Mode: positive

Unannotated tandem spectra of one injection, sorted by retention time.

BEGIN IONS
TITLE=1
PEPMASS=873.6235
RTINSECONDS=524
99.0794 44
101.0947 29
115.0749 50
117.0896 100
157.1215 45
159.1367 48
166.1289 25
175.1326 94
204.1541 45
233.1749 90
291.2169 29
349.2588 31
871.1221 34
872.1027 27
END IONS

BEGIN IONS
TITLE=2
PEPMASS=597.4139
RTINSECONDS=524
81.0296 24
99.0810 32
108.0855 75
115.0745 36
117.0903 100
137.1062 44
157.1047 26
161.1182 31
175.1329 74
186.1249 30
233.1763 51
247.8297 31
273.1843 41
594.7248 25
END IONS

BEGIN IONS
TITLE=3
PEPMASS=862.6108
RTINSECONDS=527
117.0901 100
175.1317 80
186.1246 59
215.1453 83
244.1658 84
273.1881 98
302.2079 65
389.2536 74
447.2943 83
563.3754 82
621.4147 76
679.4631 84
737.4998 80
795.5403 61
END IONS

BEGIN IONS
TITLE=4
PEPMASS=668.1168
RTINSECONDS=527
99.0789 6
108.0856 8
115.0770 5
117.0905 13
157.1208 7
166.1301 7
175.1332 11
186.1283 5
224.1706 4
233.1751 6
389.2506 6
447.2928 5
505.3341 4
668.1135 100
END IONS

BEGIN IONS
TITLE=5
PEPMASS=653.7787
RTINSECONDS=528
81.0314 3
87.0415 4
108.0845 8
115.0741 4
117.0901 10
137.1057 3
157.1209 4
166.1284 6
175.1348 8
186.1266 3
204.1558 4
233.1736 9
447.2907 4
653.7731 100
END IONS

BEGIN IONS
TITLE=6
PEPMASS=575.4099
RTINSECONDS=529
81.0309 36
99.0791 39
108.0855 88
115.0739 28
117.0904 100
137.1063 40
157.1211 32
166.1276 47
175.1334 55
195.1501 46
195.8054 42
215.1477 59
233.1752 31
447.2938 29
END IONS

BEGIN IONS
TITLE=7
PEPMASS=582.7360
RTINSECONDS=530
81.0309 53
108.0857 60
115.0748 38
117.0900 100
175.1325 43
186.1247 32
244.1669 39
247.8280 64
273.1854 41
351.2211 31
389.2523 46
438.2896 36
447.2939 45
467.3088 36
END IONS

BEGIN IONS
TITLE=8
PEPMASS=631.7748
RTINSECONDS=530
81.0308 27
99.0791 32
108.0861 81
115.0744 33
117.0906 100
157.1197 22
175.1343 84
233.1747 44
267.1754 23
389.2555 30
433.2762 24
447.2946 24
629.0822 37
629.4177 27
END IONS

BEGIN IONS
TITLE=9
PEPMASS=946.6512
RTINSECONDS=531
87.0414 1
101.0956 2
115.0740 2
117.0900 4
175.1331 3
233.1768 2
859.0786 1
859.6006 2
873.6061 4
874.1030 4
943.6647 2
944.1821 5
944.6730 6
946.6500 100
END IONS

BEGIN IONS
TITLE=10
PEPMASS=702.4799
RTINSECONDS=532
87.0426 4
99.0797 9
108.0874 9
115.0780 4
117.0891 13
137.1063 11
175.1322 8
186.1221 5
233.1698 5
389.2490 6
699.4863 4
700.4896 8
700.7953 4
702.4721 100
END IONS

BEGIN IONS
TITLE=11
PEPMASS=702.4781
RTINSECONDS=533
81.0318 5
99.0789 6
101.0976 6
108.0876 8
115.0747 8
117.0903 20
137.1054 5
166.1286 8
175.1323 8
195.1478 6
233.1753 6
700.4916 9
700.8238 8
702.4716 100
END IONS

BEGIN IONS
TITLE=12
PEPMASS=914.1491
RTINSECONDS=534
117.0907 99
157.1233 50
175.1329 100
186.1239 46
237.1606 52
244.1658 90
273.1914 56
302.2103 45
447.3031 50
505.3383 48
563.3768 57
621.4243 47
737.5019 44
795.5419 48
END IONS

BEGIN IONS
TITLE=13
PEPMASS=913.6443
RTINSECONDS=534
117.0904 56
175.1331 89
186.1246 64
215.1466 51
233.1763 50
244.1657 50
273.1863 96
302.2089 55
505.3344 43
621.4188 52
723.4847 50
909.6141 100
910.1140 77
910.6147 43
END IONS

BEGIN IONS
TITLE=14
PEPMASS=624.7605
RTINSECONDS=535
245.9364 2
331.9541 2
393.9718 3
413.9781 2
455.9859 2
475.9954 3
477.9883 3
540.0057 9
558.0168 4
622.0286 100
623.0310 17
624.7579 8
END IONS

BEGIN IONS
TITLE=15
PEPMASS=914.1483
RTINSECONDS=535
99.0797 66
117.0906 100
175.1325 69
186.1248 82
215.1449 53
244.1688 58
273.1884 80
447.2894 63
505.3331 65
563.3787 91
665.4451 59
679.4615 53
737.5000 68
795.5452 64
END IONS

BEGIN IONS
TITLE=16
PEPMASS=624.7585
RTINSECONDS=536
245.9367 4
247.9336 3
331.9551 2
351.9601 2
393.9696 4
413.9772 4
455.9872 2
475.9931 3
477.9883 3
540.0065 9
558.0162 3
622.0280 100
623.0317 19
624.7562 10
END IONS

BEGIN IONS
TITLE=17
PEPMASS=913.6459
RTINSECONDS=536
99.0808 90
117.0904 95
175.1338 93
233.1734 61
244.1639 61
273.1878 66
302.2066 66
433.2803 66
505.3347 62
621.4188 66
665.4454 58
679.4614 75
909.6135 70
910.1183 100
END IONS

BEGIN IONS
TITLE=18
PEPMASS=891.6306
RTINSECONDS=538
117.0906 62
175.1340 52
215.1447 59
244.1658 80
273.1880 100
302.2070 40
389.2528 41
447.2921 61
505.3337 47
563.3788 46
621.4159 83
679.4600 60
737.4997 60
853.5906 36
END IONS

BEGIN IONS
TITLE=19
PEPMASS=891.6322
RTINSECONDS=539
115.0748 37
175.1319 61
186.1250 56
215.1438 60
244.1652 84
273.1858 100
302.2065 59
447.2933 55
505.3350 61
563.3746 43
621.4189 68
679.4618 52
737.5033 49
795.5400 42
END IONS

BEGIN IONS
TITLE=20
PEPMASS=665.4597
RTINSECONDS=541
99.0795 100
108.0850 61
115.0750 50
117.0900 98
137.1080 73
157.1232 55
175.1332 89
186.1235 82
233.1759 80
247.8300 90
267.1793 67
273.1885 95
662.7708 62
663.4387 71
END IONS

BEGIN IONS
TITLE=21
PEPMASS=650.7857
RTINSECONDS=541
99.0798 55
101.0955 34
108.0855 63
115.0755 28
117.0916 100
137.1062 35
157.1207 55
166.1282 33
175.1323 89
233.1752 54
243.1597 39
247.8303 29
267.1768 43
648.4295 38
END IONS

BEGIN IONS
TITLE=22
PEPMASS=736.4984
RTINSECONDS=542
87.0431 5
99.0788 8
101.0961 5
108.0808 5
115.0750 4
117.0920 8
157.1051 5
175.1352 6
233.1767 7
549.3576 5
682.1179 5
734.5053 5
734.8444 8
736.4921 100
END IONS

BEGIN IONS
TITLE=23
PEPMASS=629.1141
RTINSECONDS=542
87.0427 38
101.0755 25
108.0866 25
115.0770 37
117.0900 100
130.1008 25
157.1255 24
166.1293 30
175.1342 50
186.1224 31
195.1495 29
215.1524 23
233.1782 52
563.3752 32
END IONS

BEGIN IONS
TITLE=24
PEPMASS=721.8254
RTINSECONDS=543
87.0428 6
108.0841 7
115.0745 6
117.0907 16
137.1053 5
157.1218 5
159.1403 4
175.1317 17
195.1484 7
505.3367 5
719.5079 4
719.8259 7
720.1619 5
721.8185 100
END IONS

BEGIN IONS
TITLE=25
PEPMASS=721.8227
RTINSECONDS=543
99.0793 9
108.0854 7
117.0916 12
137.1080 4
166.1285 8
175.1312 11
195.1494 5
233.1741 5
237.1570 4
380.2440 3
389.2514 4
719.8320 7
720.1666 4
721.8188 100
END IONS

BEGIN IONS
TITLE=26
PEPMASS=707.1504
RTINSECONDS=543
87.0440 4
115.0757 6
117.0902 5
175.1363 7
195.1489 3
215.1446 3
233.1772 4
333.2404 3
349.2611 3
387.2373 3
447.2888 3
677.4460 3
705.5000 7
707.1432 100
END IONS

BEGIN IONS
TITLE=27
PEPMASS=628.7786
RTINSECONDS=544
99.0793 30
101.0772 22
108.0855 83
117.0904 100
137.1046 54
166.1285 54
175.1324 51
177.1166 25
195.1477 37
195.8053 28
215.1470 38
233.1757 41
244.1680 25
273.1877 23
END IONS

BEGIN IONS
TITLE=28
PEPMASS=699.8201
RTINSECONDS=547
87.0431 29
99.0795 35
101.0936 29
117.0901 82
137.1065 29
175.1331 61
233.1778 51
563.3752 36
643.4347 100
643.7698 49
644.1019 49
679.4662 31
696.5005 31
697.1240 57
END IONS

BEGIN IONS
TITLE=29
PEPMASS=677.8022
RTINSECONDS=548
99.0783 9
101.0955 7
108.0852 20
115.0752 6
117.0902 26
137.1056 10
157.1235 8
175.1338 15
233.1774 6
389.2478 8
447.2895 8
674.4960 8
674.9926 12
677.7926 100
END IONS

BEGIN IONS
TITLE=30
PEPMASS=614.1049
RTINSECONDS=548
87.0431 25
99.0791 36
108.0859 100
115.0738 52
117.0905 91
137.1066 74
166.1252 49
175.1333 74
186.1234 37
195.8043 47
215.1496 50
233.1790 38
389.2497 44
447.2878 45
END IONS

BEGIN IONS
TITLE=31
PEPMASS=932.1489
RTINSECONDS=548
87.0441 2
99.0826 2
101.0953 2
115.0746 3
117.0923 3
175.1319 5
233.1729 4
291.2133 3
679.4662 2
929.1716 4
929.6619 5
930.1298 3
930.6365 23
932.1462 100
END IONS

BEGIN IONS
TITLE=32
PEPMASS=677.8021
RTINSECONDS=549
99.0793 11
108.0866 5
115.0764 5
117.0908 15
137.1082 7
175.1355 5
215.1481 6
233.1748 10
389.2469 5
447.2870 6
563.3763 5
674.4940 6
674.9935 6
677.7925 100
END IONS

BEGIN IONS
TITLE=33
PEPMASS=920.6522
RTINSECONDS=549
117.0906 100
175.1324 66
215.1449 63
244.1665 68
273.1866 92
302.2088 78
505.3308 65
563.3792 70
621.4209 76
679.4633 81
737.5002 97
795.5422 73
853.5873 71
917.1274 64
END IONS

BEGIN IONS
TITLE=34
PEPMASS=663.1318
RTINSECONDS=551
81.0306 35
99.0795 53
108.0850 62
115.0746 48
117.0900 100
137.1042 37
157.1222 50
166.1273 47
175.1339 91
195.1537 41
215.1476 43
233.1778 37
273.1890 40
505.3339 34
END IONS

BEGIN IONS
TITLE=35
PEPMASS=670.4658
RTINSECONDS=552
108.0852 70
115.0737 45
117.0898 96
157.1243 48
175.1328 87
233.1741 100
247.8306 47
395.2482 42
438.2881 44
447.2923 60
525.3478 41
667.4479 56
667.7855 46
668.1124 63
END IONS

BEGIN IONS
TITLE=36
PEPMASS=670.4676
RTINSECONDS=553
81.0297 33
99.0796 22
115.0732 33
117.0895 100
175.1324 55
233.1746 36
267.1742 24
424.2727 32
438.2900 25
447.2890 22
505.3320 30
667.4424 33
667.7752 31
668.4471 21
END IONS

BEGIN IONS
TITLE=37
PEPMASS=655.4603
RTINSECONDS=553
99.0796 41
101.0942 19
108.0841 28
115.0749 34
117.0908 100
137.1061 29
157.1231 22
175.1328 64
233.1742 41
247.8305 28
291.2160 22
447.3001 20
505.3327 19
653.4368 30
END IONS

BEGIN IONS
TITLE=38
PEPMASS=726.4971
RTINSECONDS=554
87.0450 10
101.0933 6
108.0858 7
117.0903 11
175.1324 12
195.1487 7
233.1728 11
607.3995 5
722.8168 10
723.1603 9
723.4851 9
724.4161 6
724.5062 7
726.4902 100
END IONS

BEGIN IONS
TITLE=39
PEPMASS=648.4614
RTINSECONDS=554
101.0968 23
108.0858 33
117.0910 100
137.1108 30
166.1288 27
175.1324 37
186.1227 25
195.8061 28
233.1766 40
244.1671 28
389.2466 22
447.2921 26
563.3754 42
646.7645 26
END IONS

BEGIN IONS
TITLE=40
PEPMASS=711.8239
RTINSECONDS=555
101.0971 12
115.0772 10
117.0933 15
175.1306 18
233.1774 14
389.2580 13
449.3136 11
535.3539 11
708.1500 24
708.4958 11
709.4722 12
709.5305 10
709.8401 10
711.8132 100
END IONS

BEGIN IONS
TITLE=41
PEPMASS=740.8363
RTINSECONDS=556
99.0805 5
108.0877 5
115.0765 4
117.0883 5
137.1081 3
175.1368 6
186.1218 3
233.1773 4
244.1587 4
447.2959 4
737.5010 3
738.5192 5
739.1700 3
740.8312 100
END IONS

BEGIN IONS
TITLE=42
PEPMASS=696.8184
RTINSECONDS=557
81.0303 27
108.0849 19
117.0901 31
137.1079 23
166.1280 30
175.1336 44
186.1224 17
233.1714 19
525.3395 16
679.4564 18
692.8033 20
693.1420 100
693.4644 64
693.7994 20
END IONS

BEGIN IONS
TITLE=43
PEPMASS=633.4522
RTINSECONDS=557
81.0324 26
99.0779 27
108.0849 31
115.0758 29
117.0921 53
137.1084 50
175.1332 50
273.1879 26
629.4210 27
629.7633 100
630.0956 52
630.4225 27
631.4128 30
631.6757 32
END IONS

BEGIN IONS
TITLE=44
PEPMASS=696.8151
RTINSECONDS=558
108.0868 54
115.0748 35
137.1062 24
157.1239 21
166.1298 24
175.1378 40
191.1340 24
204.1532 21
215.1489 25
233.1746 45
692.7936 32
693.1334 100
693.4688 64
693.8140 22
END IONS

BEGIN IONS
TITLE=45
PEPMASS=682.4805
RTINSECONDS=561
101.0952 43
108.0844 47
117.0909 100
137.1059 35
175.1334 59
273.1902 34
389.2544 29
447.2900 29
505.3340 31
621.4246 46
678.8107 33
679.1951 39
679.4579 65
680.4692 47
END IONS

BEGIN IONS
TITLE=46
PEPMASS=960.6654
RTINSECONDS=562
99.0803 2
117.0895 1
175.1367 1
233.1743 2
262.1976 1
389.2528 1
503.3146 1
563.3710 2
621.4285 1
679.4572 2
957.6934 1
958.1843 3
958.6907 4
960.6653 100
END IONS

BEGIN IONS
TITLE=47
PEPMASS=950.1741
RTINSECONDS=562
117.0902 44
215.1460 47
244.1636 75
273.1883 69
331.2202 46
389.2519 64
447.2982 50
563.3786 65
621.4207 81
679.4602 95
737.5025 79
795.5405 54
853.5913 52
946.1447 100
END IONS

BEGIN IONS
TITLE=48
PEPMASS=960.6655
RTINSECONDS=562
137.1035 1
175.1343 1
233.1813 1
255.1553 1
291.2160 1
505.3315 1
679.4625 1
737.4861 1
795.5366 1
853.5894 1
911.6329 1
958.1887 5
958.6799 3
960.6653 100
END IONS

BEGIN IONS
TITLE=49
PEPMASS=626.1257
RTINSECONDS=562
87.0427 6
99.0789 4
108.0859 7
115.0755 6
117.0898 17
137.1059 8
166.1295 4
175.1344 15
233.1747 8
331.9525 4
541.0079 9
622.0250 15
623.0317 100
624.0327 20
END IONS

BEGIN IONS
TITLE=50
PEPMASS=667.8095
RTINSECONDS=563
87.0468 29
99.0766 44
108.0867 46
117.0919 100
137.1104 37
175.1326 61
195.1484 61
195.8059 34
233.1759 61
433.2808 42
619.4041 45
648.7758 30
664.1235 78
664.4517 59
END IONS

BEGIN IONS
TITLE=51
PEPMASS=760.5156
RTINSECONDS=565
108.0841 3
117.0887 10
133.0843 4
137.1064 7
175.1313 6
233.1708 4
447.2917 4
621.4045 4
706.1418 4
706.4758 4
757.0227 4
758.5389 9
758.8593 11
760.5095 100
END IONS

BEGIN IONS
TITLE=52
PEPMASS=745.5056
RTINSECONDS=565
87.0437 8
99.0828 8
115.0762 9
117.0926 11
137.1062 8
175.1307 13
214.1357 7
231.1594 8
233.1743 7
267.1696 7
741.5000 18
741.8389 20
743.8483 7
745.5038 100
END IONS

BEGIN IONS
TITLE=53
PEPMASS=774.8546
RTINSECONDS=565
87.0426 7
99.0802 7
115.0722 5
117.0919 9
133.0841 8
175.1331 10
233.1716 8
262.2513 9
331.2091 5
591.5512 12
721.4764 7
726.8333 6
773.2003 18
774.8536 100
END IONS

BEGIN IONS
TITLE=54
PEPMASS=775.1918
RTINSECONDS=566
87.0466 5
89.0571 5
166.1277 4
175.1333 15
215.1585 4
233.1766 6
262.2546 5
447.2899 4
591.5513 4
708.5106 4
771.1815 5
772.5114 5
773.5395 12
775.1894 100
END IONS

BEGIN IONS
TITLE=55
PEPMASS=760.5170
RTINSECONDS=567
101.0951 4
115.0725 3
117.0880 5
175.1323 7
195.1469 3
233.1736 5
234.1767 3
349.2640 4
679.4380 4
756.5319 4
757.0365 4
758.5311 6
758.8561 7
760.5157 100
END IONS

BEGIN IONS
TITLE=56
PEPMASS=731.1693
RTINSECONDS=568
81.0305 6
99.0799 10
115.0736 8
117.0886 12
137.1064 6
175.1312 7
233.1737 6
244.1667 6
503.3221 5
561.3625 5
695.4547 5
727.1594 10
727.4929 6
731.1614 100
END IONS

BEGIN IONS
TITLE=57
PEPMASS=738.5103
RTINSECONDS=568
99.0788 23
117.0908 20
157.1201 27
175.1329 25
467.3084 22
475.3018 22
621.4152 22
682.1376 87
682.4620 100
682.7983 35
683.4781 21
735.5170 24
736.1617 26
738.5041 20
END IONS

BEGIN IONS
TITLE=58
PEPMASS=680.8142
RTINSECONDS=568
108.0859 78
115.0747 64
117.0901 100
137.1060 67
157.1205 36
175.1347 63
215.1479 43
233.1749 46
389.2545 47
505.3362 51
563.3773 38
677.7896 62
678.4542 42
680.8101 41
END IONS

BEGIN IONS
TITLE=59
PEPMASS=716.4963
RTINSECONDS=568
115.0757 20
117.0900 17
137.1049 19
166.1283 14
175.1283 14
237.1607 12
467.3094 17
662.7950 16
696.7994 20
697.1444 14
712.4930 49
712.8177 36
713.1503 35
716.4857 100
END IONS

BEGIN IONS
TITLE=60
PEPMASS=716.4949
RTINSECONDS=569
87.0422 37
99.0806 55
108.0838 55
115.0749 42
117.0928 43
157.1239 33
175.1340 100
244.1671 30
273.1943 38
505.3283 34
697.1382 43
712.4812 51
712.8193 100
714.8205 36
END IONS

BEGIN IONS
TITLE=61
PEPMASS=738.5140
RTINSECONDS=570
99.0794 32
115.0749 26
175.1339 38
233.1770 28
325.2196 31
417.2614 25
682.1307 73
682.4626 100
682.7938 62
683.1334 43
735.4877 33
735.8234 39
736.1545 26
736.5008 28
END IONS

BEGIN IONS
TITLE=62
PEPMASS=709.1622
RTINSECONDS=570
81.0292 29
99.0805 23
117.0901 60
157.1234 25
175.1333 60
291.2204 25
438.2845 24
505.3376 25
705.4816 27
706.1359 73
706.4680 100
706.8019 52
707.1485 24
707.4819 39
END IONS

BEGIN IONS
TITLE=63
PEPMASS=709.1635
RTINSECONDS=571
99.0799 34
115.0756 31
117.0923 74
175.1331 44
206.1412 23
215.1498 28
273.1908 27
389.2467 23
390.2567 33
706.1382 100
706.4729 74
706.8051 79
707.1515 70
707.4777 30
END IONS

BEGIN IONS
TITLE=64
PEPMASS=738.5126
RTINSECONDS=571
101.0944 18
117.0886 19
157.1217 18
175.1310 26
233.1749 18
468.3014 18
682.1243 50
682.4624 100
682.8017 40
683.1375 23
735.4890 30
735.8167 25
736.1576 25
738.5156 22
END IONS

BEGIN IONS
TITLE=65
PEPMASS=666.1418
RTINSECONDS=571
108.0858 92
115.0747 55
117.0899 100
166.1262 76
175.1321 74
195.1495 57
206.1407 50
215.1518 54
233.1744 78
447.2940 51
505.3379 49
662.7863 57
663.1181 68
663.4464 71
END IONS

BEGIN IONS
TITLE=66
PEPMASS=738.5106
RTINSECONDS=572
115.0768 20
117.0912 31
175.1326 52
233.1800 18
267.1785 19
380.2450 17
682.1309 90
682.4650 100
682.7964 50
735.4905 29
735.8190 24
736.1577 22
736.4796 19
736.8344 15
END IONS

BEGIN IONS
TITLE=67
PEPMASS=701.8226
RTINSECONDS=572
108.0872 50
117.0920 28
130.0943 39
175.1315 61
215.1487 40
293.2051 32
330.2021 30
475.2982 27
682.4701 53
682.8005 53
697.8110 37
698.1365 100
698.4847 56
699.4903 38
END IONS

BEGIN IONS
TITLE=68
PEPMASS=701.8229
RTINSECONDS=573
101.0938 32
108.0860 73
115.0747 46
117.0901 95
137.1083 31
157.1225 38
166.1271 50
175.1350 100
195.1489 34
233.1717 33
447.2905 35
679.4597 46
682.4639 38
698.4807 49
END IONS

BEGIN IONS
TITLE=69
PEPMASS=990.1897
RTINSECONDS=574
117.0897 3
137.1046 2
255.1932 2
349.2579 1
425.3072 2
621.4273 2
679.4639 2
795.5336 1
853.6052 1
987.2038 2
987.7181 3
988.2192 4
988.6863 14
990.1869 100
END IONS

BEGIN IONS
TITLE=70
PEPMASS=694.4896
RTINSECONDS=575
81.0319 21
87.0430 21
99.0799 38
117.0895 51
175.1372 35
233.1758 24
267.1760 25
438.2852 34
447.2932 25
691.4627 43
691.7995 100
692.1247 70
692.4708 34
692.7991 21
END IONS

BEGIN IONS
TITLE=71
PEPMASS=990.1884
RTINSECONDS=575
117.0877 1
175.1293 2
291.2194 1
387.2318 1
389.2631 1
563.3806 2
737.5106 1
853.5849 1
969.6819 1
987.1996 2
987.7184 3
988.2152 2
988.6793 13
990.1868 100
END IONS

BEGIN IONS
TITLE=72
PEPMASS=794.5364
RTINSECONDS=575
117.0891 13
133.0853 8
175.1341 9
233.1795 7
360.2469 6
496.3363 6
547.3730 6
735.8383 7
737.4952 7
740.5018 7
790.5441 9
791.5477 11
792.5500 14
794.5311 100
END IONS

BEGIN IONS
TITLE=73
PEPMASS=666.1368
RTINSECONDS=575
99.0797 70
108.0858 90
117.0900 100
157.1217 60
166.1283 44
175.1323 85
186.1244 44
215.1521 90
233.1741 67
267.1788 41
273.1897 62
331.2229 42
389.2544 37
447.2936 49
END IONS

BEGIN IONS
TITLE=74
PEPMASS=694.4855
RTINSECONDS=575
115.0726 40
117.0908 100
175.1351 32
233.1769 55
244.1645 33
247.8261 34
301.1977 35
495.3193 33
505.3328 61
667.4553 32
679.4584 35
691.4689 98
691.8013 74
692.1365 54
END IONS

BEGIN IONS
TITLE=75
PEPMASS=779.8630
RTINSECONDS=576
99.0811 8
117.0951 5
157.1207 9
195.1483 5
325.2216 7
710.4709 5
721.1490 5
775.8563 13
776.1890 9
776.5145 7
776.5558 7
777.8803 7
778.2000 8
779.8597 100
END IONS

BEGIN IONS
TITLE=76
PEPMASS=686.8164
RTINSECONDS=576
87.0448 9
99.0798 16
115.0761 10
117.0898 11
137.1064 14
233.1758 13
447.2808 8
667.4552 12
668.1118 8
682.4554 10
682.7983 32
683.1338 100
683.4701 47
683.8043 12
END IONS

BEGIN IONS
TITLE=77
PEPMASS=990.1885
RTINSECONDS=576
505.3271 1
563.3971 1
621.4196 1
680.4594 1
737.5024 1
777.5439 1
794.5421 1
985.4539 1
986.1751 1
987.2124 3
987.7068 3
988.1837 2
988.6821 8
990.1895 100
END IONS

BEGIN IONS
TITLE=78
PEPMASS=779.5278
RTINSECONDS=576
101.0793 4
137.1098 4
157.1244 8
668.4617 4
721.4911 7
731.1584 6
754.5150 4
775.1912 4
775.5243 20
775.8483 8
776.1824 6
777.1962 6
777.8679 8
779.5240 100
END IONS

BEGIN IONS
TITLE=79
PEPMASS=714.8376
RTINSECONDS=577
108.0851 81
117.0898 100
157.1206 33
166.1270 45
175.1327 93
233.1736 31
234.1797 38
447.2953 39
711.1533 37
711.4850 56
711.8190 91
712.1561 48
712.4929 38
714.8361 34
END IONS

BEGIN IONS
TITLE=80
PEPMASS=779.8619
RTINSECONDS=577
99.0800 5
101.0979 5
115.0746 4
233.1775 6
264.1914 4
417.2773 4
468.2960 4
671.3530 4
731.1589 9
775.8600 10
777.5306 4
777.8751 12
778.2103 18
779.8605 100
END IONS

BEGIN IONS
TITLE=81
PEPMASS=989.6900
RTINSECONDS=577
175.1331 1
231.1597 1
233.1760 1
273.1767 1
389.2561 1
447.2901 1
621.4197 1
881.8564 1
911.5435 1
911.6331 1
987.1989 5
987.5587 1
987.7057 4
989.6849 100
END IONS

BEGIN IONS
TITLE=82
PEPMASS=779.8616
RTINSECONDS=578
97.0665 3
101.0894 3
108.0833 3
115.0768 3
166.1315 3
175.1300 3
447.2714 3
647.4283 2
668.4595 2
776.5660 3
777.0740 3
777.5452 7
778.2017 4
779.8617 100
END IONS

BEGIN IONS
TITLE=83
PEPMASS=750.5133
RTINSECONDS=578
115.0748 9
233.1758 6
267.1776 7
403.7492 7
438.3066 6
679.4545 8
731.5065 14
737.5012 6
746.1703 7
746.5032 15
746.8427 26
747.5422 6
748.5302 10
750.5134 100
END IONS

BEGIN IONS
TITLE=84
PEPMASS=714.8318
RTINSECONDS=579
99.0792 50
108.0855 40
117.0929 86
175.1318 47
215.1504 49
233.1744 54
235.1590 44
505.3320 47
563.3741 40
621.4201 55
711.1466 100
711.4826 79
711.8187 83
714.8381 43
END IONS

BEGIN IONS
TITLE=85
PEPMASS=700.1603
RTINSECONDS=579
99.0798 36
108.0872 48
117.0897 73
166.1266 49
175.1303 29
447.2880 31
505.3374 31
621.4174 38
696.4686 36
696.8043 100
697.1381 55
697.4933 84
698.0009 42
698.4915 31
END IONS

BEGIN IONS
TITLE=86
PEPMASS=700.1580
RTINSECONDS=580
87.0423 39
99.0795 53
108.0850 81
117.0900 70
166.1303 31
175.1325 31
195.1506 37
215.1514 36
244.1658 39
389.2506 63
696.8075 61
697.1400 54
697.4911 100
700.1644 40
END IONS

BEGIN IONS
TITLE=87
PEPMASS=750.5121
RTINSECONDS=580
108.0853 9
117.0918 4
175.1322 6
186.1229 5
233.1734 7
730.8308 4
731.4855 3
731.8222 4
746.5090 8
746.8400 9
747.5182 5
748.5205 11
748.8630 3
750.5086 100
END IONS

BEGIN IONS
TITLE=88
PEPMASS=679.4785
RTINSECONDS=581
87.0434 43
117.0910 69
166.1263 46
175.1322 100
215.1486 52
233.1735 42
247.8258 53
389.2492 61
437.2805 49
447.2992 43
676.7886 92
677.1244 95
677.4523 74
677.7894 50
END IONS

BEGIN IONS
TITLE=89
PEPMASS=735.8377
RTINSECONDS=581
115.0742 10
117.0917 21
157.1231 10
175.1310 20
439.2958 10
518.3351 10
569.3691 11
682.4651 19
716.1486 13
731.8338 29
732.1578 16
732.4922 27
733.5129 22
735.8332 100
END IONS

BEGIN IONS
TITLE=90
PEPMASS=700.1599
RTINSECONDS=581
99.0800 36
108.0852 49
117.0912 46
175.1336 52
215.1483 35
224.1724 41
563.3677 33
677.4540 35
696.8003 57
697.1417 100
697.4849 50
697.8077 30
697.9937 30
700.1590 33
END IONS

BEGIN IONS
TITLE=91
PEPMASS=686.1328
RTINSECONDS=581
101.0953 13
108.0851 23
117.0896 32
166.1288 14
175.1336 17
186.1263 13
233.1737 17
505.3316 15
563.3773 17
682.1354 16
682.4634 62
682.7959 41
683.1346 29
686.1290 100
END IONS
